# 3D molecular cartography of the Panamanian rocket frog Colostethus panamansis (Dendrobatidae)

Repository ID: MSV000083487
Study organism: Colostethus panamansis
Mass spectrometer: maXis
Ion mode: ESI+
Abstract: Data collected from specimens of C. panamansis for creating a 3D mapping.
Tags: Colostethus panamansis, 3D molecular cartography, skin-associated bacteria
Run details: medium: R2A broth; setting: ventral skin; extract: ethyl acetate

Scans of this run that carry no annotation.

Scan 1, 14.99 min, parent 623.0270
125.991:5 274.933:5 287.949:5 289.944:7 329.961:5 331.955:11 351.959:8 353.955:5 371.969:4 393.969:22 395.966:4 413.975:12 415.971:12 455.988:17 457.985:7 475.996:23 477.989:42 478.989:4 540.007:95 541.008:10 558.018:32 623.033:100

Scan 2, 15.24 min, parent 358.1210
95.059:8 114.057:7 129.098:7 150.053:7 155.081:14 165.088:19 166.096:23 211.096:59 212.102:100 213.111:8 217.119:8 220.995:7 247.934:11 248.961:10 249.965:8 256.057:7 268.828:8 312.112:9 314.864:7 331.954:8 340.111:13 358.120:15

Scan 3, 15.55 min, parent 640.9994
102.053:40 136.063:59 153.077:36 240.127:35 422.018:39 445.655:43 467.272:38 469.181:52 469.234:37 480.131:37 515.316:41 554.280:42 571.751:43 575.459:42 577.985:40 578.611:38 602.022:100 611.952:38 612.955:44 615.571:48 629.248:37 633.735:43

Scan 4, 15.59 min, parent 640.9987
130.053:18 143.122:19 213.064:24 241.095:19 247.127:20 419.129:20 439.683:19 451.193:18 457.069:22 493.552:18 503.285:18 533.304:19 554.107:18 589.454:18 590.277:22 602.024:100 605.216:18 613.620:19 622.574:20 623.521:18 638.745:20 641.001:20

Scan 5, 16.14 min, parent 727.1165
110.059:9 135.027:6 152.056:100 152.094:7 153.038:9 153.060:12 295.105:5 303.040:6 328.965:5 341.184:5 364.064:37 474.038:4 492.653:5 494.671:6 506.262:5 534.224:5 551.474:5 577.161:5 613.611:5 614.960:7 622.019:11 640.054:5

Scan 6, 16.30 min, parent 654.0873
112.051:7 126.055:14 130.986:6 136.061:44 152.057:100 153.063:8 174.042:7 177.061:7 180.120:7 200.086:7 208.068:7 231.048:8 303.956:7 314.093:7 337.953:6 347.038:11 348.072:7 369.063:8 505.289:8 539.998:10 610.251:7 622.024:21

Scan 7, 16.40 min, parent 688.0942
136.059:5 152.056:100 153.061:7 198.092:7 245.108:6 297.051:7 314.101:5 328.145:6 336.140:6 340.070:7 364.062:17 365.052:6 393.987:7 449.869:5 457.954:5 483.942:6 507.811:7 529.990:5 565.698:5 581.516:6 623.033:12 624.037:13

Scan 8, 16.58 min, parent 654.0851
97.031:14 112.047:12 120.036:7 136.062:100 143.032:9 152.055:32 211.145:8 215.140:7 229.943:8 232.084:9 326.104:9 344.182:7 348.065:19 389.001:7 403.096:7 426.153:7 440.857:9 448.660:8 513.066:7 538.131:8 561.949:7 622.018:12

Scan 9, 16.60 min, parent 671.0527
112.051:12 120.965:7 130.054:12 136.059:10 152.057:100 153.038:17 189.083:8 199.079:8 208.074:8 221.107:9 227.065:7 237.017:8 266.000:10 266.059:8 269.186:8 295.172:8 303.963:7 345.146:8 347.029:65 518.233:7 558.064:21 623.026:11

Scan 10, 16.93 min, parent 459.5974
97.028:10 112.049:15 135.030:6 136.061:29 137.121:3 152.056:100 153.058:7 167.068:3 181.036:3 193.992:3 205.102:3 208.066:7 213.013:4 232.077:3 250.093:10 330.102:3 347.023:9 348.065:6 412.711:4

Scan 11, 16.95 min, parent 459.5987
112.052:25 119.034:4 124.038:4 134.045:6 135.035:4 136.062:55 149.038:4 152.056:100 153.055:14 193.041:4 208.071:4 226.084:4 250.095:10 267.107:4 273.161:4 306.046:4 312.052:5 348.067:9 351.097:4 378.870:4 420.082:9 426.110:4

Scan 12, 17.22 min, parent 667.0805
112.082:6 136.060:8 152.057:32 176.993:10 191.960:5 211.052:5 218.833:4 274.092:6 311.937:5 329.012:4 331.945:4 351.966:6 365.160:4 433.873:4 469.042:4 477.995:5 539.998:14 541.002:4 542.010:4 622.030:100 622.293:6 623.037:14

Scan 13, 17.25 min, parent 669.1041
112.052:12 152.056:25 153.038:4 153.063:4 262.876:3 296.874:4 306.034:4 322.928:4 347.933:4 351.944:4 392.983:3 477.716:3 478.026:4 506.140:3 514.945:3 540.016:11 558.095:4 622.030:100 623.036:16 623.092:4 624.032:8 667.091:5

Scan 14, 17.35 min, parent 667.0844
112.050:11 152.052:27 247.910:7 286.898:6 289.938:5 293.907:5 305.056:5 334.863:5 348.858:5 362.903:6 388.942:6 394.830:6 464.805:6 475.998:8 507.215:8 539.987:6 622.029:100 623.031:13 630.679:6 654.039:6

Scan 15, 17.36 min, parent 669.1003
97.026:9 112.052:6 152.059:36 177.001:4 183.063:4 187.101:5 213.019:5 230.102:6 269.941:5 306.049:4 348.072:5 376.958:4 394.829:4 402.720:5 415.967:4 429.831:5 455.969:5 479.009:5 519.762:4 540.018:10 622.029:100 623.021:17

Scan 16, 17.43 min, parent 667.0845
112.047:4 152.056:21 193.047:7 205.043:4 268.985:4 315.025:6 318.077:5 340.818:4 354.013:4 354.988:4 374.019:6 380.835:5 406.936:6 420.087:8 438.780:5 475.984:5 540.003:6 567.889:6 622.028:100 623.039:17

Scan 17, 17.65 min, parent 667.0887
110.036:5 110.070:5 112.051:6 152.058:10 210.034:5 264.925:5 266.959:6 271.084:6 313.001:6 378.974:6 393.974:7 411.975:5 455.980:6 457.945:5 540.010:17 584.159:5 622.027:100 623.034:21 624.058:9

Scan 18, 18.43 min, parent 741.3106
138.053:31 144.067:11 153.103:8 168.065:36 177.105:12 186.074:23 196.070:8 235.108:10 263.139:100 264.137:10 276.109:37 341.148:29 370.185:11 371.171:26 372.158:8 388.190:19 412.186:34 413.191:17 430.198:28 478.119:10 622.027:19 663.306:8

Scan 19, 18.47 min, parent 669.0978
112.051:16 120.079:7 133.077:8 152.056:24 174.090:7 190.988:13 199.074:7 200.071:7 230.165:7 231.043:8 242.109:6 245.109:6 315.052:7 420.074:8 432.048:7 500.078:6 528.132:6 558.005:6 611.140:7 622.032:100 623.026:9 651.143:9

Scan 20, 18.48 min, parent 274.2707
100.074:2 102.090:4 105.071:2 106.086:4 109.032:2 112.081:2 122.110:2 127.037:2 128.064:1 132.015:2 138.064:2 176.115:2 184.058:2 193.011:1 212.238:2 230.135:1 230.246:7 250.939:1 255.263:1 256.263:19 257.265:4 274.274:100

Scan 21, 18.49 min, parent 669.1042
106.068:8 152.064:17 216.101:7 243.064:8 247.125:9 313.160:6 324.062:7 330.116:7 341.185:10 357.158:8 376.064:7 389.189:10 405.156:7 442.178:7 482.232:7 537.256:9 540.012:11 558.014:7 622.031:100 623.035:16 649.219:7 665.334:8

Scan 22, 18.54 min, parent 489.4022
111.118:6 115.070:6 120.070:5 120.965:5 137.081:7 138.090:6 152.051:7 166.126:5 171.095:6 186.101:5 191.130:5 214.942:7 217.095:6 219.114:9 251.141:5 256.161:6 275.148:5 426.339:8 444.352:100 445.353:24 446.362:14 489.400:28

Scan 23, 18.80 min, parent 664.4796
99.044:10 110.071:8 112.057:8 115.074:8 151.144:8 201.132:9 211.208:11 235.000:9 274.109:11 279.195:9 313.282:10 317.108:7 339.163:8 341.166:8 509.277:8 523.477:100 524.479:46 525.486:10 526.476:10 620.396:7 622.028:26 623.002:10

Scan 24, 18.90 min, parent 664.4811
109.103:21 113.062:8 132.104:8 136.068:8 209.121:14 211.202:15 212.064:8 239.239:13 285.239:12 289.095:8 300.152:8 353.240:8 374.133:10 379.053:8 402.138:8 415.200:8 424.160:9 523.470:100 524.477:55 525.473:15 622.037:46 623.028:11

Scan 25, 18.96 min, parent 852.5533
135.079:6 152.069:9 165.166:5 173.099:7 174.093:7 220.039:8 237.212:6 253.085:6 271.154:7 304.072:6 452.179:5 549.486:100 550.490:23 550.781:6 551.499:18 587.842:5 622.849:6 751.459:7 768.521:13 769.519:5 792.271:6 816.540:7

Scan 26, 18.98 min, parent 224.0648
109.105:21 132.077:20 135.079:19 149.020:27 157.000:19 165.051:24 169.030:19 178.035:24 180.104:25 181.062:22 191.000:60 191.994:18 207.034:56 207.142:17 209.010:100

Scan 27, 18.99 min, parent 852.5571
151.154:7 180.042:8 188.096:6 190.995:7 207.101:7 220.040:11 239.244:7 268.056:9 286.073:11 304.041:5 304.073:9 315.040:6 371.241:6 473.126:6 514.091:6 549.487:100 550.494:45 551.499:12 595.974:6 768.531:13 798.538:6 817.510:6

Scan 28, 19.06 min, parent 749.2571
96.097:7 143.067:6 157.995:7 158.094:6 184.081:6 209.106:6 212.978:11 217.092:7 235.105:10 245.094:6 245.127:6 264.130:6 347.056:6 451.061:6 569.275:6 604.550:16 605.541:16 606.563:6 622.000:6 659.267:9 660.266:17 749.259:100

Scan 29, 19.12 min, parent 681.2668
137.128:5 173.078:3 192.083:4 284.151:3 306.104:4 348.182:4 435.275:3 457.005:4 537.484:29 538.491:10 539.498:6 545.273:6 589.273:4 591.275:21 592.285:4 592.486:4 593.270:4 622.019:5 635.254:7 636.277:4 679.464:7 681.276:100

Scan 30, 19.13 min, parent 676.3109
101.022:8 111.081:19 116.087:9 127.078:9 173.082:62 217.148:9 239.237:8 259.160:8 263.162:10 268.260:10 281.136:10 284.163:9 287.149:74 288.131:9 355.131:8 383.210:11 535.471:8 535.519:8 536.487:13 537.489:100 538.485:15 613.275:8

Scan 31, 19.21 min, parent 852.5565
121.102:3 188.091:4 220.039:10 239.236:5 250.042:6 268.058:7 286.062:6 304.073:4 350.165:5 371.099:3 395.020:3 431.116:3 500.168:5 549.489:100 550.495:39 551.510:11 575.502:6 577.519:3 623.362:6 709.468:6 768.525:5 798.506:5

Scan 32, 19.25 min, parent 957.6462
131.036:4 164.013:4 187.115:3 299.254:14 300.260:11 301.276:5 320.096:3 369.338:15 370.336:12 379.084:3 441.216:5 549.491:5 576.499:5 578.542:3 593.552:7 594.551:15 595.556:14 645.342:9 715.424:3 909.355:3 954.386:4 957.647:100

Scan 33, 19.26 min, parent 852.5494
109.102:5 137.130:3 188.089:9 206.096:4 220.035:11 239.238:8 281.056:3 281.137:3 286.062:5 301.111:3 304.079:10 311.256:4 350.172:3 369.247:4 371.123:4 372.129:3 549.488:100 550.491:31 551.494:11 589.525:5 768.506:4

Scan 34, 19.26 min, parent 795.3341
105.990:7 115.076:8 123.040:8 146.082:8 187.103:8 275.113:9 333.346:8 368.014:8 394.150:7 401.213:8 408.150:7 479.376:8 483.151:7 527.206:8 544.815:7 620.315:8 666.738:8 694.258:7 705.329:11 749.324:8 793.387:8 795.345:100

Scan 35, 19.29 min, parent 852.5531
95.086:4 112.118:3 137.053:3 137.128:4 188.093:5 220.037:6 237.119:3 237.222:5 239.236:8 265.112:3 268.059:6 270.066:3 311.064:3 402.966:4 549.487:100 550.489:40 551.492:14 552.500:4 553.497:4 556.330:5 768.519:4 770.529:4

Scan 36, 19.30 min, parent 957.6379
95.084:3 123.116:4 145.049:4 197.098:4 270.231:3 299.257:34 300.260:16 301.259:4 343.040:3 350.239:3 369.339:6 370.341:15 371.345:6 381.287:4 593.545:12 594.550:17 595.556:5 645.373:5 647.329:4 715.412:4 955.345:4 957.648:100

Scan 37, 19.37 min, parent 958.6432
103.122:4 123.056:4 158.040:4 176.044:4 299.257:11 300.268:5 301.269:4 369.337:13 370.337:15 450.117:5 549.483:5 594.555:12 595.562:9 596.565:4 608.436:7 645.357:5 646.332:4 646.379:6 712.471:7 715.411:8 955.405:5 958.653:100

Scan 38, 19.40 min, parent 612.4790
114.057:8 123.118:7 128.074:8 132.066:12 209.188:36 226.213:9 237.219:8 280.228:9 288.168:7 299.260:12 300.262:18 313.307:8 322.239:63 323.238:23 340.250:100 341.251:13 369.337:26 370.338:7 376.273:7 578.355:7 595.550:7 609.456:11

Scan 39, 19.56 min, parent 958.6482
103.057:4 174.100:3 292.194:4 299.257:5 300.257:7 369.094:5 369.332:12 370.339:7 405.138:4 442.054:3 549.490:4 554.012:4 555.005:4 593.550:3 594.551:4 595.554:9 596.561:4 645.347:10 646.349:8 687.136:3 715.420:6 958.652:100

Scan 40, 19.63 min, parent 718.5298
95.084:3 111.080:4 149.132:4 151.145:4 237.218:4 239.231:6 265.254:8 313.272:4 339.285:8 575.503:45 576.504:18 577.520:100 578.520:33 579.522:8

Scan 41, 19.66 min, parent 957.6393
103.077:3 127.039:4 227.086:2 299.256:27 300.265:14 301.261:2 369.335:15 370.338:11 371.342:3 554.010:14 555.019:3 593.553:7 594.552:15 595.559:7 645.341:9 646.351:3 678.318:2 686.462:2 715.427:4 955.233:2 955.282:4 957.651:100

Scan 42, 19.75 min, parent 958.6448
164.006:3 208.058:3 247.013:3 299.253:10 300.258:5 305.164:3 369.333:9 370.342:8 371.345:5 461.344:3 546.507:2 553.155:3 553.997:3 575.509:3 577.517:3 595.558:8 596.557:3 645.344:15 715.410:7 716.461:3 922.582:2 958.652:100

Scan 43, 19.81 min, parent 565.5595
122.082:5 123.047:6 146.100:7 184.104:11 193.936:5 212.978:15 265.071:7 281.300:19 282.277:88 283.279:24 284.296:13 293.055:6 297.929:6 299.307:15 309.325:17 310.311:100 311.312:21 327.339:23 359.158:8 477.208:12 563.359:6 565.561:9

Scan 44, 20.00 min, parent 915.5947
166.088:3 190.994:12 201.117:3 212.974:4 299.258:8 300.260:4 378.979:3 402.959:8 455.194:3 484.962:3 551.490:4 552.514:4 553.504:8 645.339:10 646.353:4 673.374:4 748.484:3 750.269:4 750.439:3 771.897:3 913.600:4 915.601:100

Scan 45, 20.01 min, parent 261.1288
96.998:9 161.088:5 174.106:7 181.066:5 183.090:9 184.097:6 212.973:5 214.141:6 221.122:5 223.121:6 247.012:5 259.148:13 261.131:100

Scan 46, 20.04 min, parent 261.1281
129.063:6 135.070:11 146.055:8 147.078:5 151.090:5 152.086:5 157.086:5 163.110:8 164.112:6 167.076:8 168.988:7 177.097:5 184.096:8 212.976:5 216.141:7 218.152:5 223.075:7 241.180:6 259.144:6 261.130:100

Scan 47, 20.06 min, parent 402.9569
100.953:8 122.073:12 125.058:8 141.165:7 159.035:8 171.112:13 190.993:13 194.963:13 201.070:10 212.974:100 232.976:10 234.957:20 262.987:10 298.105:7 302.977:9 323.995:8 324.216:8 343.211:9 364.163:8 400.305:11 401.217:13 402.957:14

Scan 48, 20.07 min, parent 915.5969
145.045:2 190.992:3 212.974:6 240.139:2 299.261:4 300.267:3 327.284:4 328.294:4 366.141:2 380.975:3 381.984:2 402.957:9 533.108:2 539.059:2 592.943:7 645.273:2 645.351:4 646.357:2 673.370:4 674.375:2 913.576:2 915.599:100

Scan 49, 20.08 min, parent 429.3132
132.991:2 142.862:2 146.079:2 149.058:2 166.086:2 167.010:2 176.990:2 177.014:2 179.108:2 182.130:2 185.009:2 212.970:3 213.084:2 221.161:2 227.022:2 230.045:3 231.104:2 249.157:3 285.175:2 387.194:5 427.302:17 429.319:100

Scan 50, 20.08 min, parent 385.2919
121.063:5 132.982:3 140.992:4 160.899:4 165.082:4 183.066:3 190.994:5 194.964:5 212.975:7 224.020:3 248.955:4 251.031:3 255.255:3 279.161:3 279.184:3 324.151:3 324.220:4 341.999:3 382.284:3 383.185:3 383.281:8 385.292:100

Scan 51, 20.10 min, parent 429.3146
119.010:5 142.041:3 152.075:3 175.073:3 182.081:5 190.996:6 212.976:14 217.009:3 243.137:3 249.045:3 279.243:4 295.131:3 298.162:3 319.304:3 337.222:3 345.239:5 382.233:8 389.164:3 391.272:6 409.177:3 427.300:16 429.317:100

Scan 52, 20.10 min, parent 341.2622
109.064:22 111.115:21 112.074:23 123.044:23 140.990:24 152.067:21 155.143:20 177.096:27 190.988:25 191.171:27 197.126:33 207.058:25 212.974:100 252.165:24 265.033:42 294.172:46 298.169:26 339.111:20 339.267:29 339.342:21

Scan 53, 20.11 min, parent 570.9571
95.087:8 140.989:12 179.025:7 190.992:18 194.120:6 212.976:60 234.957:6 245.140:7 262.108:6 267.033:6 277.053:6 282.271:6 295.020:7 299.258:8 327.291:10 380.980:6 381.289:6 384.954:10 399.143:6 402.962:100 403.966:12 525.243:7

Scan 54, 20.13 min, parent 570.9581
117.091:7 123.037:9 136.908:6 190.995:7 212.976:61 235.967:7 251.030:9 272.927:7 292.913:7 299.265:12 303.989:6 320.992:8 344.952:7 353.321:7 367.033:7 369.004:6 394.422:7 402.960:100 403.274:8 403.965:19 437.174:6 441.268:6

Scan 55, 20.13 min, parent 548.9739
118.908:7 165.161:7 168.983:8 173.130:7 190.999:11 209.075:7 212.975:88 213.159:7 213.975:15 253.103:7 262.979:8 280.969:14 287.106:8 289.107:8 299.294:7 346.973:10 384.961:7 402.958:100 403.971:13 432.278:8 447.354:7 547.216:7

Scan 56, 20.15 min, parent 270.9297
122.096:6 132.986:12 140.104:5 140.990:5 164.109:7 166.086:6 168.101:13 168.982:6 169.084:9 173.093:5 179.107:5 188.116:5 194.963:21 195.135:6 207.152:8 210.109:10 212.977:52 215.089:5 225.158:100 226.144:8 230.136:6 269.179:7

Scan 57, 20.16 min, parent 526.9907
145.999:4 165.164:5 184.978:5 190.905:4 190.992:45 194.962:4 204.981:4 212.974:100 213.980:6 230.995:5 234.959:6 267.009:4 272.938:4 311.083:4 363.962:4 380.975:27 381.028:5 391.150:7 402.910:4 402.962:32 481.297:4 525.360:7

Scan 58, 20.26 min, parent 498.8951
124.939:4 130.006:4 158.963:100 159.966:7 162.052:6 196.112:4 212.972:19 226.952:61 228.957:6 234.954:4 235.113:4 261.034:5 277.117:4 280.981:4 294.929:4 311.170:4 320.995:4 363.045:4 371.151:4 394.131:4 480.104:5 488.269:4

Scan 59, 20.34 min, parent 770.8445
158.964:16 226.950:100 294.937:6 362.924:14 430.911:10

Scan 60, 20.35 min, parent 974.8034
158.963:24 213.036:6 226.950:96 294.949:16 296.934:7 348.945:9 362.926:81 363.922:11 364.934:5 416.936:9 430.913:100 431.902:7 432.890:6 432.924:7 484.925:7 498.903:18 500.911:9 566.881:21 568.896:5 634.881:19 635.878:5 702.869:8

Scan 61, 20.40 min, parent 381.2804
112.074:13 113.077:6 126.090:9 146.097:7 176.063:7 178.090:13 179.089:7 180.101:12 190.991:15 206.119:16 212.976:24 225.156:9 234.116:24 236.131:14 263.141:19 279.166:16 280.169:11 291.171:66 336.228:82 337.234:9 338.231:6 381.283:100

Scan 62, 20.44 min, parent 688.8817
125.112:5 135.119:7 137.136:6 140.080:6 158.960:6 212.974:27 216.923:7 226.951:19 237.222:11 239.242:9 280.260:9 280.961:47 302.943:8 348.948:42 402.959:15 416.937:27 418.931:8 474.883:6 549.488:100 550.493:53 551.503:8 686.431:7

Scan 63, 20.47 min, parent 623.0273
212.973:19 226.948:8 280.959:26 287.945:7 289.942:8 291.937:6 331.953:15 348.950:13 351.957:9 373.965:9 393.967:20 411.983:5 413.973:21 415.975:19 455.987:15 457.984:7 475.993:18 477.987:43 540.006:100 541.007:17 558.016:41 623.031:97

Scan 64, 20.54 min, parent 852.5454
188.089:13 206.106:10 220.033:9 235.104:8 265.115:7 299.149:8 311.986:9 399.106:7 426.270:7 508.331:7 511.758:8 520.360:7 527.219:10 538.349:8 549.486:100 549.546:8 550.490:51 551.498:19 601.450:7 672.105:7 698.094:7 755.939:7
